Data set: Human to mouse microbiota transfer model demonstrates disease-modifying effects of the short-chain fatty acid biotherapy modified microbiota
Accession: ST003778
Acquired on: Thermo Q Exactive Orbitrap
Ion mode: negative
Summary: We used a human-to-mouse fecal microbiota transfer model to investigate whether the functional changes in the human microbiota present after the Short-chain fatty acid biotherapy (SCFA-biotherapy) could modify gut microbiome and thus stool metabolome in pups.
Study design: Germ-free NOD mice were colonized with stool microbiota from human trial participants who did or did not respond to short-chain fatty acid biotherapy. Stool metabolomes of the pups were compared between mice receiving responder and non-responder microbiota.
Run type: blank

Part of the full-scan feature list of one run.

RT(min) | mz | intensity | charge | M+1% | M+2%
5.68 | 495.836 | 3.4e4 | - | - | -
5.69 | 238.913 | 9.3e4 | - | - | -
5.69 | 134.973 | 3.7e4 | - | - | -
5.71 | 239.930 | 4.2e4 | - | - | -
5.71 | 235.954 | 3.4e4 | - | - | -
5.73 | 258.909 | 8.3e4 | - | - | -
5.73 | 361.870 | 4.1e4 | - | - | -
5.74 | 389.875 | 7.3e4 | - | - | -
5.74 | 458.829 | 6.2e4 | - | - | -
5.76 | 172.958 | 1.4e5 | - | - | -
5.76 | 417.856 | 1.0e5 | - | - | -
5.76 | 135.045 | 5.4e4 | - | - | -
5.76 | 101.989 | 5.3e4 | - | - | -
5.76 | 946.660 | 4.5e4 | - | - | -
5.76 | 436.844 | 3.9e4 | - | - | -
5.76 | 442.856 | 3.6e4 | - | - | -
5.76 | 818.709 | 3.4e4 | - | - | -
5.77 | 405.846 | 6.1e4 | - | - | -
5.77 | 136.077 | 4.1e4 | - | - | -
5.77 | 523.819 | 3.8e4 | - | - | -
5.81 | 503.823 | 5.6e4 | - | - | -
5.82 | 662.762 | 4.3e4 | - | - | -
5.85 | 107.036 | 7.4e4 | - | - | -
5.85 | 540.811 | 6.5e4 | - | - | -
5.89 | 104.987 | 8.5e4 | - | - | -
5.89 | 579.812 | 3.4e4 | - | - | -
5.90 | 456.833 | 1.4e5 | - | - | -
5.93 | 97.041 | 4.0e4 | - | - | -
5.93 | 589.911 | 3.7e4 | - | - | -
5.93 | 100.974 | 3.4e4 | - | - | -
5.93 | 825.726 | 3.2e4 | - | - | -
5.95 | 435.847 | 4.2e4 | - | - | -
5.97 | 556.800 | 4.5e4 | - | - | -
6.08 | 336.899 | 4.5e4 | - | - | -
6.10 | 320.902 | 5.5e4 | - | - | -
6.11 | 107.036 | 9.5e4 | - | - | -
6.11 | 122.033 | 3.5e4 | - | - | -
6.13 | 109.041 | 1.1e5 | - | - | -
6.13 | 375.868 | 1.0e5 | - | - | -
6.13 | 132.057 | 7.0e4 | - | - | -
6.13 | 149.061 | 4.7e4 | - | - | -
6.13 | 136.052 | 4.5e4 | - | - | -
6.13 | 110.036 | 3.5e4 | - | - | -
6.13 | 439.853 | 3.3e4 | - | - | -
6.13 | 124.052 | 3.2e4 | - | - | -
6.16 | 133.051 | 3.3e4 | - | - | -
6.18 | 1014.667 | 3.8e4 | - | - | -
6.18 | 100.997 | 3.6e4 | - | - | -
6.19 | 227.168 | 1.1e5 | - | - | -
6.19 | 131.071 | 3.4e4 | - | - | -
6.21 | 145.979 | 5.3e4 | - | - | -
6.21 | 453.849 | 4.5e4 | - | - | -
6.21 | 226.164 | 4.1e4 | - | - | -
6.21 | 534.815 | 3.3e4 | - | - | -
6.24 | 401.369 | 4.1e4 | - | - | -
6.26 | 646.779 | 3.6e4 | - | - | -
6.29 | 628.769 | 9.7e4 | - | - | -
6.29 | 333.886 | 3.5e4 | - | - | -
6.32 | 355.873 | 1.3e5 | - | - | -
6.39 | 170.959 | 3.8e4 | - | - | -
6.41 | 734.733 | 5.7e4 | - | - | -
6.42 | 336.893 | 3.6e4 | - | - | -
6.42 | 100.978 | 3.4e4 | - | - | -
6.47 | 406.870 | 3.4e4 | - | - | -
6.49 | 408.854 | 1.3e5 | - | - | -
6.52 | 132.057 | 1.3e5 | - | - | -
6.52 | 97.041 | 1.2e5 | - | - | -
6.52 | 91.030 | 1.0e5 | - | - | -
6.52 | 145.052 | 9.8e4 | - | - | -
6.52 | 163.062 | 9.1e4 | - | - | -
6.52 | 123.056 | 8.2e4 | - | - | -
6.52 | 136.052 | 7.3e4 | - | - | -
6.52 | 138.067 | 7.1e4 | - | - | -
6.52 | 120.057 | 7.0e4 | - | - | -
6.52 | 121.052 | 5.3e4 | - | - | -
6.52 | 130.041 | 4.6e4 | - | - | -
6.52 | 110.036 | 4.2e4 | - | - | -
6.52 | 134.036 | 4.0e4 | - | - | -
6.52 | 175.062 | 3.2e4 | - | - | -
6.55 | 522.805 | 1.2e5 | - | - | -
6.55 | 930.688 | 7.6e4 | - | - | -
6.57 | 371.872 | 3.5e4 | - | - | -
6.60 | 145.971 | 1.2e5 | - | - | -
6.60 | 353.888 | 3.9e4 | - | - | -
6.62 | 652.787 | 5.5e4 | - | - | -
6.62 | 802.740 | 4.7e4 | - | - | -
6.62 | 556.796 | 3.3e4 | - | - | -
6.63 | 559.813 | 4.8e4 | - | - | -
6.63 | 908.704 | 4.3e4 | - | - | -
6.63 | 632.790 | 3.7e4 | - | - | -
6.65 | 250.940 | 5.6e4 | - | - | -
6.67 | 378.886 | 1.3e5 | - | - | -
6.67 | 562.797 | 7.0e4 | - | - | -
6.67 | 590.813 | 6.3e4 | - | - | -
6.67 | 568.832 | 5.0e4 | - | - | -
6.67 | 402.872 | 4.6e4 | - | - | -
6.67 | 314.900 | 4.4e4 | - | - | -
6.68 | 613.798 | 3.6e4 | 1 | 63 | -
6.70 | 229.935 | 5.0e4 | - | - | -
6.72 | 840.698 | 8.3e4 | - | - | -
6.73 | 295.907 | 5.0e4 | - | - | -
6.75 | 373.884 | 6.3e4 | - | - | -
6.75 | 434.853 | 4.5e4 | - | - | -
6.75 | 176.976 | 4.5e4 | - | - | -
6.75 | 431.868 | 4.0e4 | - | - | -
6.75 | 372.878 | 3.3e4 | - | - | -
6.76 | 392.855 | 3.4e4 | - | - | -
6.78 | 335.900 | 5.5e4 | - | - | -
6.80 | 424.855 | 4.8e4 | - | - | -
6.81 | 115.001 | 1.1e5 | - | - | -
6.85 | 640.778 | 4.6e4 | - | - | -
6.88 | 85.999 | 5.6e4 | - | - | -
6.88 | 348.388 | 4.5e4 | - | - | -
6.89 | 718.760 | 1.0e5 | - | - | -
6.91 | 109.996 | 3.2e4 | - | - | -
6.94 | 348.885 | 5.9e4 | - | - | -
6.94 | 462.869 | 5.5e4 | - | - | -
6.94 | 185.971 | 3.8e4 | - | - | -
7.01 | 288.896 | 3.9e4 | - | - | -
7.03 | 440.887 | 8.8e4 | - | - | -
7.03 | 368.383 | 3.8e4 | - | - | -
7.03 | 560.810 | 3.7e4 | - | - | -
7.06 | 100.974 | 3.6e4 | - | - | -
7.06 | 355.187 | 3.4e4 | - | - | -
7.06 | 118.952 | 3.3e4 | - | - | -
7.06 | 146.979 | 3.3e4 | - | - | -
7.09 | 485.848 | 3.3e4 | - | - | -
7.12 | 313.909 | 8.7e4 | - | - | -
7.12 | 419.873 | 4.7e4 | - | - | -
7.14 | 314.900 | 3.7e4 | - | - | -
7.16 | 158.944 | 4.4e4 | - | - | -
7.19 | 379.881 | 6.6e4 | - | - | -
7.19 | 185.963 | 4.7e4 | - | - | -
7.20 | 368.884 | 3.3e4 | - | - | -
7.22 | 426.859 | 3.3e4 | - | - | -
7.27 | 100.978 | 3.8e4 | - | - | -
7.28 | 507.834 | 3.5e4 | - | - | -
7.30 | 130.041 | 1.5e5 | - | - | -
7.30 | 121.052 | 1.0e5 | - | - | -
7.30 | 150.067 | 9.7e4 | - | - | -
7.30 | 105.046 | 9.4e4 | - | - | -
7.30 | 148.052 | 8.9e4 | - | - | -
7.30 | 172.062 | 7.5e4 | - | - | -
7.30 | 144.057 | 6.5e4 | - | - | -
7.30 | 177.078 | 6.2e4 | - | - | -
7.30 | 201.077 | 4.2e4 | - | - | -
7.30 | 246.942 | 3.6e4 | - | - | -
7.30 | 146.072 | 3.4e4 | - | - | -
7.30 | 135.067 | 3.3e4 | - | - | -
7.38 | 198.954 | 5.3e4 | - | - | -
7.38 | 342.135 | 3.3e4 | - | - | -
7.40 | 295.182 | 5.1e4 | - | - | -
7.40 | 98.025 | 4.3e4 | - | - | -
7.40 | 220.936 | 3.6e4 | - | - | -
7.41 | 189.943 | 5.2e4 | - | - | -
7.41 | 353.200 | 3.2e4 | - | - | -
7.43 | 265.148 | 1.1e5 | - | - | -
7.43 | 207.945 | 1.1e5 | - | - | -
7.43 | 282.911 | 3.4e4 | - | - | -
7.43 | 160.969 | 3.3e4 | - | - | -
7.44 | 222.158 | 8.0e4 | - | - | -
7.44 | 273.917 | 5.5e4 | - | - | -
7.44 | 377.158 | 5.0e4 | - | - | -
7.44 | 260.929 | 3.2e4 | - | - | -
7.46 | 381.203 | 1.3e5 | - | - | -
7.46 | 309.172 | 8.6e4 | - | - | -
7.46 | 360.887 | 3.5e4 | - | - | -
7.46 | 114.020 | 3.3e4 | - | - | -
7.48 | 334.877 | 3.2e4 | - | - | -
7.49 | 99.020 | 1.3e5 | - | - | -
7.49 | 325.156 | 4.6e4 | - | - | -
7.49 | 213.186 | 4.6e4 | - | - | -
7.49 | 239.058 | 3.4e4 | - | - | -
7.51 | 165.041 | 6.3e4 | - | - | -
7.51 | 141.092 | 5.0e4 | - | - | -
7.51 | 236.128 | 5.0e4 | - | - | -
7.51 | 129.031 | 4.8e4 | - | - | -
7.51 | 534.255 | 4.2e4 | - | - | -
7.51 | 215.165 | 3.5e4 | - | - | -
7.51 | 138.031 | 3.4e4 | - | - | -
7.52 | 91.030 | 1.1e5 | - | - | -
7.52 | 150.002 | 9.9e4 | - | - | -
7.52 | 327.181 | 7.9e4 | - | - | -
7.52 | 210.078 | 4.4e4 | - | - | -
7.54 | 277.181 | 5.7e4 | - | - | -
7.54 | 328.155 | 4.7e4 | - | - | -
7.55 | 205.160 | 1.3e5 | - | - | -
7.55 | 269.249 | 9.7e4 | - | - | -
7.55 | 538.291 | 9.4e4 | - | - | -
7.55 | 130.041 | 8.1e4 | - | - | -
7.55 | 299.259 | 7.1e4 | - | - | -
7.55 | 745.510 | 6.8e4 | - | - | -
7.55 | 210.113 | 6.7e4 | - | - | -
7.55 | 138.067 | 6.3e4 | - | - | -
7.55 | 248.080 | 5.9e4 | - | - | -
7.55 | 172.062 | 5.0e4 | - | - | -
7.55 | 185.155 | 3.9e4 | - | - | -
7.55 | 120.324 | 3.2e4 | - | - | -
7.57 | 171.139 | 1.6e5 | - | - | -
7.57 | 123.056 | 1.3e5 | - | - | -
7.57 | 163.062 | 1.3e5 | - | - | -
7.57 | 386.182 | 1.3e5 | - | - | -
7.57 | 619.293 | 1.1e5 | - | - | -
7.57 | 292.192 | 1.1e5 | - | - | -
7.57 | 136.052 | 1.1e5 | - | - | -
7.57 | 133.052 | 1.1e5 | - | - | -
7.57 | 260.129 | 1.0e5 | - | - | -
7.57 | 134.036 | 9.9e4 | - | - | -
7.57 | 97.041 | 9.4e4 | - | - | -
7.57 | 118.041 | 8.5e4 | - | - | -
7.57 | 107.025 | 8.0e4 | - | - | -
7.57 | 199.134 | 6.6e4 | - | - | -
7.57 | 110.036 | 5.9e4 | - | - | -
7.57 | 321.107 | 5.4e4 | - | - | -
7.57 | 532.258 | 5.3e4 | - | - | -
7.57 | 135.031 | 5.3e4 | - | - | -
7.57 | 96.988 | 4.7e4 | - | - | -
7.57 | 211.098 | 4.5e4 | - | - | -
7.57 | 271.228 | 4.3e4 | - | - | -
7.58 | 135.971 | 1.3e5 | - | - | -
7.58 | 250.145 | 1.1e5 | - | - | -
7.58 | 517.274 | 1.1e5 | - | - | -
7.58 | 297.244 | 1.1e5 | - | - | -
7.58 | 124.051 | 9.2e4 | - | - | -
7.58 | 269.103 | 8.4e4 | - | - | -
7.58 | 763.480 | 8.0e4 | - | - | -
7.58 | 867.439 | 6.8e4 | - | - | -
7.60 | 451.279 | 1.3e5 | - | - | -
7.60 | 579.275 | 1.2e5 | - | - | -
7.60 | 207.150 | 1.1e5 | - | - | -
7.60 | 225.077 | 9.1e4 | - | - | -
7.60 | 237.112 | 8.9e4 | - | - | -
7.60 | 185.118 | 6.1e4 | - | - | -
7.61 | 611.402 | 1.6e5 | 1 | 38 | -
7.61 | 205.867 | 1.4e5 | - | - | -
7.61 | 105.936 | 1.4e5 | - | - | -
7.61 | 162.903 | 1.2e5 | - | - | -
7.61 | 127.076 | 1.1e5 | - | - | -
7.61 | 216.830 | 1.1e5 | - | - | -
7.61 | 597.311 | 1.0e5 | - | - | -
7.61 | 805.443 | 8.4e4 | - | - | -
7.61 | 154.942 | 7.6e4 | - | - | -
7.61 | 92.065 | 5.1e4 | - | - | -
7.61 | 739.550 | 4.8e4 | - | - | -
7.63 | 205.051 | 1.5e5 | - | - | -
7.63 | 140.072 | 1.5e5 | - | - | -
7.63 | 214.145 | 1.4e5 | - | - | -
7.63 | 287.161 | 1.1e5 | - | - | -
7.63 | 173.118 | 1.0e5 | - | - | -
7.63 | 721.460 | 8.8e4 | - | - | -
7.63 | 181.087 | 8.8e4 | - | - | -
7.63 | 601.256 | 8.4e4 | - | - | -
7.63 | 113.061 | 8.3e4 | - | - | -
7.63 | 186.078 | 8.2e4 | - | - | -
7.63 | 187.134 | 7.8e4 | - | - | -
7.63 | 252.136 | 7.5e4 | - | - | -
7.63 | 295.119 | 7.2e4 | - | - | -
7.63 | 283.119 | 6.6e4 | - | - | -
7.63 | 169.087 | 6.4e4 | - | - | -
7.63 | 138.056 | 5.4e4 | - | - | -
7.63 | 217.108 | 5.3e4 | - | - | -
7.63 | 179.035 | 5.1e4 | - | - | -
7.65 | 965.661 | 1.6e5 | 1 | 69 | -
7.65 | 199.097 | 1.5e5 | - | - | -
7.65 | 224.093 | 1.4e5 | - | - | -
7.65 | 131.071 | 1.2e5 | - | - | -
7.65 | 823.479 | 1.0e5 | - | - | -
7.65 | 145.087 | 1.0e5 | - | - | -
7.65 | 341.281 | 9.4e4 | - | - | -
7.65 | 173.082 | 7.9e4 | - | - | -
7.65 | 198.078 | 7.5e4 | - | - | -
7.65 | 227.129 | 7.0e4 | - | - | -
7.65 | 271.167 | 6.3e4 | - | - | -
7.65 | 95.025 | 6.3e4 | - | - | -
7.65 | 168.066 | 5.9e4 | - | - | -
7.66 | 156.067 | 1.6e5 | - | - | -
7.66 | 370.235 | 1.6e5 | - | - | -
7.66 | 225.150 | 1.3e5 | - | - | -
7.66 | 187.098 | 1.2e5 | - | - | -
7.66 | 155.035 | 1.1e5 | - | - | -
7.66 | 173.046 | 1.1e5 | - | - | -
7.66 | 127.040 | 1.0e5 | - | - | -
7.66 | 223.109 | 1.0e5 | - | - | -
7.66 | 202.072 | 9.9e4 | - | - | -
7.66 | 141.019 | 9.5e4 | - | - | -
7.66 | 212.149 | 9.5e4 | - | - | -
7.66 | 903.664 | 9.2e4 | - | - | -
7.66 | 158.082 | 8.6e4 | - | - | -
7.66 | 172.098 | 8.2e4 | - | - | -
7.66 | 295.177 | 8.1e4 | - | - | -
7.66 | 107.934 | 7.4e4 | - | - | -
7.66 | 111.020 | 7.2e4 | - | - | -
7.66 | 189.077 | 7.1e4 | - | - | -
7.66 | 199.061 | 5.9e4 | - | - | -
7.66 | 125.036 | 4.6e4 | - | - | -
7.68 | 147.067 | 1.1e5 | - | - | -
7.68 | 131.035 | 1.0e5 | - | - | -
7.68 | 269.046 | 8.8e4 | - | - | -
7.68 | 201.077 | 7.8e4 | - | - | -
7.69 | 98.025 | 4.0e4 | - | - | -
7.71 | 107.036 | 1.5e5 | - | - | -
7.71 | 121.052 | 1.2e5 | - | - | -
7.71 | 132.057 | 7.7e4 | - | - | -
7.71 | 124.052 | 7.4e4 | - | - | -
7.71 | 136.052 | 7.1e4 | - | - | -
7.71 | 133.052 | 5.7e4 | - | - | -
7.71 | 120.057 | 5.6e4 | - | - | -
7.71 | 177.077 | 5.0e4 | - | - | -
7.71 | 267.233 | 3.7e4 | - | - | -
7.74 | 924.674 | 3.7e4 | - | - | -
7.75 | 100.992 | 4.2e4 | - | - | -
7.75 | 353.889 | 3.4e4 | - | - | -
7.77 | 405.847 | 3.7e4 | - | - | -
7.77 | 453.850 | 3.6e4 | - | - | -
7.77 | 665.778 | 3.4e4 | - | - | -
7.80 | 100.978 | 3.7e4 | - | - | -
7.80 | 485.849 | 3.6e4 | - | - | -
7.83 | 128.072 | 3.8e4 | - | - | -
7.83 | 135.971 | 3.7e4 | - | - | -
7.85 | 379.882 | 5.5e4 | - | - | -
7.88 | 356.885 | 4.3e4 | - | - | -
7.88 | 313.910 | 4.3e4 | - | - | -
7.90 | 611.955 | 3.2e4 | - | - | -
7.91 | 207.945 | 4.3e4 | - | - | -
7.93 | 668.765 | 3.3e4 | - | - | -
7.94 | 132.066 | 3.3e4 | - | - | -
7.96 | 279.221 | 3.9e4 | - | - | -
7.96 | 1014.668 | 3.5e4 | - | - | -
7.99 | 197.130 | 6.7e4 | - | - | -
8.01 | 303.233 | 4.9e4 | - | - | -
8.01 | 225.796 | 3.8e4 | - | - | -
8.01 | 419.873 | 3.3e4 | - | - | -
8.02 | 265.148 | 4.4e4 | - | - | -
8.02 | 802.740 | 3.6e4 | - | - | -
8.02 | 609.790 | 3.2e4 | - | - | -
8.04 | 292.192 | 4.0e4 | - | - | -
8.04 | 100.978 | 3.6e4 | - | - | -
8.05 | 699.374 | 5.8e4 | - | - | -
8.05 | 1015.261 | 4.9e4 | - | - | -
8.07 | 613.092 | 5.8e4 | - | - | -
8.07 | 666.074 | 5.6e4 | - | - | -
8.07 | 804.338 | 4.4e4 | - | - | -
8.07 | 491.266 | 3.3e4 | - | - | -
8.09 | 909.298 | 7.1e4 | - | - | -
8.09 | 223.798 | 6.9e4 | - | - | -
8.09 | 372.860 | 4.2e4 | - | - | -
8.09 | 689.404 | 3.9e4 | - | - | -
8.09 | 333.886 | 3.7e4 | - | - | -
8.10 | 644.091 | 4.9e4 | - | - | -
8.10 | 144.067 | 3.8e4 | - | - | -
8.12 | 782.354 | 5.5e4 | - | - | -
8.12 | 993.279 | 4.4e4 | - | - | -
8.12 | 708.064 | 3.7e4 | - | - | -
8.13 | 166.048 | 1.1e5 | - | - | -
8.13 | 803.335 | 6.1e4 | - | - | -
8.13 | 257.239 | 4.3e4 | - | - | -
8.13 | 199.134 | 3.5e4 | - | - | -
8.15 | 636.373 | 1.0e5 | 1 | 38 | -
8.15 | 719.353 | 8.6e4 | 1 | 40 | -
8.15 | 825.316 | 5.4e4 | - | - | -
8.15 | 336.889 | 3.4e4 | - | - | -
8.15 | 657.380 | 3.3e4 | - | - | -
8.16 | 655.084 | 6.4e4 | 2 | 47 | -
8.16 | 166.044 | 4.4e4 | - | - | -
8.16 | 221.800 | 4.3e4 | - | - | -
8.16 | 910.300 | 3.8e4 | - | - | -
8.16 | 309.172 | 3.6e4 | - | - | -
8.18 | 781.354 | 1.1e5 | - | - | -
8.18 | 741.334 | 4.6e4 | - | - | -
8.18 | 249.150 | 3.2e4 | - | - | -
8.20 | 887.316 | 5.4e4 | - | - | -
8.20 | 865.335 | 3.9e4 | - | - | -
8.20 | 716.051 | 3.7e4 | - | - | -
8.21 | 100.992 | 4.7e4 | - | - | -
8.21 | 602.101 | 4.4e4 | - | - | -
8.21 | 116.043 | 3.8e4 | - | - | -
8.23 | 185.106 | 8.4e4 | - | - | -
8.23 | 184.995 | 4.6e4 | - | - | -
8.23 | 279.221 | 3.3e4 | - | - | -
8.24 | 107.036 | 8.1e4 | - | - | -
8.24 | 163.062 | 6.9e4 | - | - | -
8.24 | 133.051 | 3.6e4 | - | - | -
8.26 | 95.980 | 1.2e5 | - | - | -
8.26 | 167.058 | 1.1e5 | - | - | -
8.26 | 372.222 | 4.6e4 | - | - | -
8.31 | 336.896 | 6.3e4 | - | - | -
8.31 | 283.175 | 4.0e4 | - | - | -
8.32 | 85.999 | 4.0e4 | - | - | -
8.37 | 456.833 | 1.2e5 | - | - | -
8.37 | 325.904 | 3.3e4 | - | - | -
8.38 | 696.773 | 3.6e4 | - | - | -
8.40 | 611.954 | 4.1e4 | - | - | -
8.45 | 640.779 | 4.2e4 | - | - | -
8.48 | 368.870 | 3.6e4 | - | - | -
8.50 | 100.996 | 5.1e4 | - | - | -
8.50 | 100.976 | 3.8e4 | - | - | -
8.51 | 100.992 | 4.3e4 | - | - | -
8.51 | 629.902 | 3.9e4 | - | - | -
8.53 | 522.806 | 1.2e5 | - | - | -
8.53 | 562.798 | 6.7e4 | - | - | -
